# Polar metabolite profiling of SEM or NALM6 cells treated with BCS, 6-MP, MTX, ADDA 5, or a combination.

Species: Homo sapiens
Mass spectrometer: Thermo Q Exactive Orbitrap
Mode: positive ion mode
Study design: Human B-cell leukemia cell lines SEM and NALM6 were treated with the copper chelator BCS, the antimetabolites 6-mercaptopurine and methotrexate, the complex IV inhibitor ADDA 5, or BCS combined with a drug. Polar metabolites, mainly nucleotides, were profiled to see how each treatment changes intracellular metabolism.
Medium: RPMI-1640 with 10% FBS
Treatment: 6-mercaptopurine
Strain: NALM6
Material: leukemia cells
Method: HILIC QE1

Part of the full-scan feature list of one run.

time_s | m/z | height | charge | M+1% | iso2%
802 | 83.060 | 2.9e5 | - | - | -
802 | 102.055 | 2.0e5 | - | - | -
802 | 88.076 | 1.4e5 | - | - | -
802 | 101.071 | 6.8e4 | - | - | -
802 | 382.014 | 6.4e4 | - | - | -
802 | 84.044 | 5.7e4 | - | - | -
802 | 722.509 | 4.8e4 | - | - | -
802 | 476.196 | 3.9e4 | - | - | -
802 | 422.035 | 3.2e4 | - | - | -
802 | 112.095 | 2.9e4 | - | - | -
804 | 147.112 | 6.9e5 | 1 | 7 | -
804 | 130.086 | 1.9e5 | - | - | -
804 | 246.181 | 1.4e5 | - | - | -
804 | 114.066 | 8.5e4 | - | - | -
804 | 536.007 | 6.3e4 | - | - | -
804 | 363.055 | 4.2e4 | - | - | -
804 | 338.071 | 4.1e4 | - | - | -
804 | 137.116 | 3.4e4 | - | - | -
804 | 277.074 | 2.8e4 | - | - | -
805 | 137.103 | 7.6e5 | - | - | -
805 | 124.082 | 1.3e5 | - | - | -
805 | 118.079 | 7.7e4 | - | - | -
805 | 154.123 | 6.8e4 | - | - | -
805 | 136.100 | 4.9e4 | - | - | -
805 | 403.047 | 3.4e4 | - | - | -
805 | 230.027 | 2.7e4 | - | - | -
810 | 199.091 | 3.1e4 | - | - | -
810 | 208.045 | 2.6e4 | - | - | -
813 | 734.981 | 6.7e4 | - | - | -
818 | 98.071 | 3.7e5 | - | - | -
818 | 119.085 | 1.0e5 | - | - | -
818 | 118.079 | 6.9e4 | - | - | -
818 | 123.091 | 2.9e4 | - | - | -
818 | 191.076 | 2.7e4 | - | - | -
820 | 125.084 | 2.1e5 | - | - | -
820 | 124.090 | 1.8e5 | - | - | -
820 | 124.082 | 1.5e5 | - | - | -
820 | 124.093 | 1.0e5 | - | - | -
820 | 126.093 | 3.8e4 | - | - | -
820 | 178.159 | 2.6e4 | - | - | -
823 | 74.096 | 6.5e5 | - | - | -
827 | 136.062 | 5.3e5 | - | - | -
827 | 366.066 | 5.1e4 | - | - | -
827 | 371.021 | 3.0e4 | - | - | -
827 | 558.986 | 2.6e4 | - | - | -
831 | 225.071 | 2.6e4 | - | - | -
833 | 70.065 | 3.5e4 | - | - | -
835 | 119.085 | 1.1e5 | - | - | -
838 | 124.080 | 8.7e4 | - | - | -
838 | 104.107 | 4.6e4 | - | - | -
838 | 99.074 | 4.3e4 | - | - | -
838 | 387.165 | 3.0e4 | - | - | -
840 | 130.097 | 2.4e5 | - | - | -
840 | 207.109 | 2.0e5 | - | - | -
840 | 185.117 | 7.8e4 | - | - | -
840 | 138.066 | 7.4e4 | - | - | -
840 | 122.084 | 6.9e4 | - | - | -
840 | 176.081 | 5.0e4 | - | - | -
840 | 381.170 | 4.6e4 | - | - | -
840 | 484.974 | 4.2e4 | - | - | -
840 | 122.060 | 4.1e4 | - | - | -
840 | 227.102 | 3.8e4 | - | - | -
840 | 172.060 | 3.7e4 | - | - | -
840 | 189.196 | 3.7e4 | - | - | -
840 | 142.086 | 3.6e4 | - | - | -
840 | 213.074 | 3.5e4 | - | - | -
840 | 313.117 | 3.5e4 | - | - | -
840 | 286.097 | 3.3e4 | - | - | -
840 | 186.039 | 3.3e4 | - | - | -
840 | 115.086 | 3.0e4 | - | - | -
840 | 557.993 | 2.9e4 | - | - | -
840 | 364.023 | 2.6e4 | - | - | -
840 | 168.069 | 2.5e4 | - | - | -
841 | 176.116 | 6.2e5 | 1 | 6 | -
841 | 158.092 | 5.4e5 | 1 | 7 | -
841 | 197.100 | 5.3e5 | 1 | 8 | -
841 | 184.123 | 4.9e5 | - | - | -
841 | 188.175 | 3.6e5 | - | - | -
841 | 175.112 | 3.1e5 | - | - | -
841 | 116.070 | 3.1e5 | - | - | -
841 | 203.102 | 3.0e5 | - | - | -
841 | 175.111 | 2.9e5 | - | - | -
841 | 175.127 | 2.5e5 | - | - | -
841 | 219.082 | 2.3e5 | - | - | -
841 | 184.130 | 1.4e5 | - | - | -
841 | 175.108 | 1.3e5 | - | - | -
841 | 175.129 | 1.2e5 | - | - | -
841 | 138.105 | 1.2e5 | - | - | -
841 | 167.103 | 1.1e5 | - | - | -
841 | 70.065 | 9.3e4 | - | - | -
841 | 89.107 | 8.0e4 | - | - | -
841 | 175.056 | 7.8e4 | - | - | -
841 | 157.108 | 7.8e4 | - | - | -
841 | 175.106 | 7.3e4 | - | - | -
841 | 410.373 | 7.1e4 | - | - | -
841 | 253.096 | 6.9e4 | - | - | -
841 | 436.222 | 6.3e4 | - | - | -
841 | 409.072 | 5.5e4 | - | - | -
841 | 266.113 | 4.9e4 | - | - | -
841 | 187.131 | 4.8e4 | - | - | -
